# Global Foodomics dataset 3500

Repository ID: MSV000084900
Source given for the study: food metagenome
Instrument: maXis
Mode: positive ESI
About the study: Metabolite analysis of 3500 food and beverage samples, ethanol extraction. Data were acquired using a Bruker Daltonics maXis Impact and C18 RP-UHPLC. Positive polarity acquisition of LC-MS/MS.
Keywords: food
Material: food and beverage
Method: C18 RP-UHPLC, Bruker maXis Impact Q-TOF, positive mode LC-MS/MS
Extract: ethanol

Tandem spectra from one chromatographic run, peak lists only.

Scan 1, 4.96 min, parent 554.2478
(148.003 64); (413.262 40); (484.243 67); (502.259 73); (520.274 37); (536.241 119); (538.275 63); (554.249 999)

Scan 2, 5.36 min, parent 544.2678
(526.253 40); (544.269 999)

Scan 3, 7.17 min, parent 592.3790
(111.083 26); (127.032 556); (128.038 177); (129.048 30); (135.081 213); (136.088 43); (141.048 70); (153.091 65); (156.059 47); (168.081 32); (184.073 177); (185.038 96); (200.050 172); (201.055 83); (202.064 999); (203.067 99); (204.063 54); (262.114 28); (294.126 97); (295.132 36); (336.138 709); (337.138 134); (338.136 59); (354.151 88); (355.152 29); (592.377 430)

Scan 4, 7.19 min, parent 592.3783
(109.063 22); (127.032 520); (128.039 97); (135.079 192); (136.084 28); (141.048 49); (153.093 59); (156.060 50); (168.083 25); (184.077 45); (185.037 38); (200.049 190); (201.058 43); (202.065 999); (203.067 135); (204.063 54); (294.129 128); (295.131 30); (313.276 34); (336.139 598); (337.142 75); (354.146 57); (592.380 332)

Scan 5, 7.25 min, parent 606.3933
(127.032 999); (128.039 525); (129.028 46); (129.047 80); (135.080 320); (136.085 46); (138.101 26); (141.047 191); (153.090 48); (155.051 51); (156.061 26); (170.075 55); (172.089 31); (184.073 56); (185.039 137); (214.064 132); (215.071 33); (216.080 844); (217.082 103); (218.078 45); (263.120 32); (308.144 97); (309.148 34); (350.154 558); (351.157 97); (352.154 31); (368.165 77); (606.394 513)

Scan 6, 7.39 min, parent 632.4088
(115.029 40); (127.032 999); (128.041 468); (129.029 37); (129.047 53); (135.080 353); (139.034 40); (141.048 198); (153.094 59); (157.048 44); (170.075 102); (182.095 49); (184.069 82); (185.038 117); (214.066 184); (215.070 36); (216.080 954); (217.084 75); (218.078 86); (263.126 46); (306.153 36); (308.142 138); (309.146 35); (350.155 597); (351.152 169); (352.156 47); (368.163 136); (632.410 783)

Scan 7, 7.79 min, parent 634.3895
(127.033 289); (135.081 345); (136.084 49); (139.031 99); (141.047 48); (153.090 58); (156.059 131); (158.075 38); (182.037 43); (184.030 202); (184.073 50); (198.070 132); (200.048 77); (200.085 43); (202.065 235); (226.062 28); (242.060 50); (243.067 157); (244.075 999); (245.076 122); (246.069 29); (336.137 225); (337.140 40); (378.149 760); (379.151 183); (380.152 37); (396.155 41); (634.387 368)

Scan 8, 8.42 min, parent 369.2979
(127.034 140); (128.040 51); (227.059 67); (367.196 619); (369.298 999)

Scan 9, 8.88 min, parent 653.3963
(132.048 56); (142.081 31); (159.061 68); (183.042 47); (184.074 35); (184.097 115); (243.115 58); (261.126 771); (262.130 119); (263.128 71); (359.107 301); (360.105 54); (443.370 42); (478.329 62); (555.421 999); (556.423 248); (557.422 51)

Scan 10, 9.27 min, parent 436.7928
(93.071 61); (123.080 54); (125.003 83); (179.145 113); (184.074 999); (185.080 50); (331.261 109); (333.272 40); (387.295 42)

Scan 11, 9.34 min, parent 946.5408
(107.084 23); (119.086 29); (121.101 22); (131.088 34); (145.100 22); (147.118 22); (152.071 37); (173.133 22); (184.074 37); (188.092 116); (201.164 34); (206.101 58); (220.038 73); (250.048 22); (268.059 30); (286.070 34); (304.080 50); (359.258 211); (360.266 49); (643.473 999); (644.477 478); (645.478 114); (782.569 24); (862.504 66); (863.507 47); (910.523 39); (911.524 28); (946.546 43)

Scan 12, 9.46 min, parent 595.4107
(184.072 63); (465.351 24); (577.400 32); (595.413 999)

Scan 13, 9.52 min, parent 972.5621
(152.070 37); (188.091 81); (201.165 24); (206.102 26); (220.038 60); (268.057 25); (286.068 32); (304.079 33); (385.273 134); (386.278 37); (669.488 999); (670.491 503); (671.495 103); (672.497 22); (888.517 57); (889.520 47); (936.541 45); (937.542 30); (954.546 30); (972.560 52)

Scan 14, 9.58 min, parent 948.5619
(119.086 33); (133.099 20); (184.074 54); (188.093 80); (206.101 45); (220.038 72); (250.049 25); (268.063 22); (282.280 28); (286.067 40); (304.078 47); (361.275 116); (362.281 56); (580.304 31); (645.488 999); (646.491 476); (647.494 115); (782.565 25); (864.516 80); (865.515 45); (912.544 37); (913.540 23); (930.561 23); (931.556 22); (948.564 54)

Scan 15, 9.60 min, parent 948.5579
(152.071 32); (184.070 33); (188.093 90); (206.101 32); (220.037 52); (268.059 35); (304.080 52); (361.278 36); (645.489 999); (646.386 26); (646.490 559); (647.490 122); (648.505 22); (723.493 20); (782.566 64); (783.572 28); (864.517 50); (865.527 51); (866.523 25); (912.531 21); (913.549 30); (930.555 27); (931.559 26); (948.557 38)

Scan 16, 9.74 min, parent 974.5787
(131.086 21); (152.071 34); (188.091 71); (206.100 35); (220.037 54); (268.058 27); (286.068 24); (304.079 39); (671.503 999); (672.507 496); (673.509 105); (674.511 22); (890.533 64); (891.539 39); (938.554 35); (939.561 29); (974.580 53)

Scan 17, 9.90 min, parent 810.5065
(107.087 22); (120.966 38); (131.086 23); (146.981 36); (164.009 53); (184.074 999); (185.078 56); (201.163 26); (385.274 46); (387.290 68); (645.490 22); (667.469 108); (668.471 72); (669.487 186); (670.493 109); (671.503 352); (672.509 108); (673.511 27); (749.507 21); (765.447 52); (808.491 95); (808.583 50)

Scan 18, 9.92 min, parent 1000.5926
(152.070 29); (188.092 83); (206.101 32); (220.037 87); (268.059 29); (286.069 26); (304.078 49); (697.520 999); (698.523 528); (699.524 137); (700.529 20); (916.551 72); (917.553 44); (964.570 34); (1000.593 46)

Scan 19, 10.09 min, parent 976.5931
(152.070 20); (188.091 90); (206.101 24); (220.036 61); (268.059 30); (282.280 23); (286.069 22); (304.079 40); (305.982 22); (306.279 74); (308.296 22); (575.503 57); (673.520 999); (674.521 559); (675.524 120); (676.530 25); (892.556 74); (893.550 38); (940.569 35); (941.569 23); (958.582 22); (974.464 23); (976.592 46)

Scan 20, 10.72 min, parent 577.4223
(107.087 20); (109.102 70); (125.097 34); (215.144 76); (219.138 25); (221.156 23); (310.312 22); (321.183 999); (322.189 196); (323.199 164); (324.202 50); (557.518 24); (558.508 24); (575.418 27); (577.420 54)

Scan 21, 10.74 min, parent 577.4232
(107.083 30); (109.100 291); (110.103 32); (127.112 129); (145.104 30); (221.153 104); (321.136 50); (321.182 999); (322.186 189); (323.197 944); (324.201 209); (325.214 36); (557.511 57); (574.503 31); (577.425 65)

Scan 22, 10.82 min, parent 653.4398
(109.065 26); (137.097 48); (147.082 27); (149.099 28); (151.111 26); (163.110 26); (165.090 38); (169.123 31); (175.072 205); (219.098 49); (255.174 34); (261.115 38); (287.161 26); (297.184 41); (315.190 46); (357.206 37); (371.185 120); (383.209 59); (401.230 241); (402.232 39); (427.323 41); (428.326 30); (457.327 37); (485.325 165); (486.327 82); (639.458 115); (640.456 36); (653.441 999)

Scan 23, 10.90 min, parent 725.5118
(148.999 40); (184.073 370); (299.260 48); (585.488 99); (723.501 46); (725.511 999)

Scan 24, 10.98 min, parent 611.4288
(123.076 49); (136.049 51); (159.079 589); (160.080 113); (177.088 81); (219.095 66); (221.117 49); (269.226 102); (279.231 51); (327.186 60); (341.209 215); (355.188 485); (356.183 63); (414.309 68); (443.317 86); (609.334 89); (609.449 417); (611.427 999)

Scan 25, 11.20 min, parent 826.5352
(146.983 440); (184.074 649); (185.078 41); (186.076 46); (621.495 112); (622.493 103); (643.473 915); (644.473 381); (645.479 78); (687.520 42); (767.464 726); (768.471 327); (769.462 98); (826.541 999)

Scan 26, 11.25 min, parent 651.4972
(581.464 14); (649.470 23); (651.497 999)

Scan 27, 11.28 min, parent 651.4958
(581.444 45); (649.481 91); (651.495 999)

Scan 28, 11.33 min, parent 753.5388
(184.073 164); (327.286 59); (328.260 17); (609.490 15); (611.502 212); (612.507 93); (613.514 42); (750.527 17); (753.542 999)

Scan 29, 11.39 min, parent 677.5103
(184.079 10); (675.490 26); (677.513 999)

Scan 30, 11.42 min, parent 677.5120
(184.077 6); (675.499 8); (677.512 999)

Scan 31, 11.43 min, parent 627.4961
(624.036 30); (625.307 22); (625.467 23); (627.496 999)

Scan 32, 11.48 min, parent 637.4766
(313.278 78); (381.233 50); (637.482 999)

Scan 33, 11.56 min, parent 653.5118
(650.549 23); (651.499 24); (651.563 15); (653.511 999)

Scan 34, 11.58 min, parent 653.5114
(651.495 12); (653.511 999)

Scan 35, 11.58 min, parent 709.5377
(184.073 26); (709.538 999)

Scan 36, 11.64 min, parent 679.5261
(676.562 63); (677.574 48); (679.527 999)

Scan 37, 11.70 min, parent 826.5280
(86.096 57); (146.980 511); (164.992 57); (184.070 164); (621.491 167); (622.491 74); (643.475 999); (644.472 345); (645.478 154); (646.483 67); (767.462 832); (768.464 402); (769.463 140); (824.501 50); (826.535 755)

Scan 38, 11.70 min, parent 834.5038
(167.979 50); (184.073 127); (327.237 22); (373.210 43); (487.222 50); (506.255 25); (552.245 61); (553.243 24); (830.567 22); (831.642 34); (832.630 57); (834.504 999)

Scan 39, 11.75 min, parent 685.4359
(682.537 18); (685.435 999)

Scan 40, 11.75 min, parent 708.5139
(439.203 114); (440.204 30); (495.266 597); (496.270 219); (551.255 52); (551.327 795); (552.331 344); (553.336 78); (607.390 999); (608.392 447); (609.398 95); (639.491 40); (663.454 903); (664.457 466); (665.461 78); (705.469 45); (705.541 174); (706.544 111); (708.510 55)

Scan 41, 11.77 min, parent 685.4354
(682.537 7); (685.436 999)

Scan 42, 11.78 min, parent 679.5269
(439.202 13); (495.264 81); (496.271 32); (497.272 6); (551.328 109); (552.332 29); (607.392 90); (608.393 39); (609.397 9); (612.533 9); (663.454 74); (664.453 27); (665.452 6); (679.527 999)

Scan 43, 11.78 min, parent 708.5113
(439.204 95); (440.204 21); (495.266 653); (496.271 274); (497.272 27); (551.328 918); (552.332 361); (553.334 63); (607.390 999); (608.393 409); (609.397 107); (610.419 24); (663.339 22); (663.452 917); (664.457 412); (665.456 82); (705.544 306); (706.547 175); (708.516 57)

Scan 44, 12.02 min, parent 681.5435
(615.496 29); (616.504 7); (681.543 999)

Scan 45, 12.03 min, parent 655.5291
(589.480 135); (590.466 33); (655.525 999)

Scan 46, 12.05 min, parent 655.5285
(589.480 61); (590.481 47); (655.525 999)

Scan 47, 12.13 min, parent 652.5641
(652.564 999)

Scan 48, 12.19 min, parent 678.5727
(678.580 999)

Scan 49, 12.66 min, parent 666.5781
(666.464 20); (666.579 999)

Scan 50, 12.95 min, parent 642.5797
(642.580 999)

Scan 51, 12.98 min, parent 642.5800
(265.275 15); (642.579 999)

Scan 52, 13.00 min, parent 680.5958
(680.385 9); (680.595 999)

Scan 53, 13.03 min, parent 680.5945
(680.594 999)
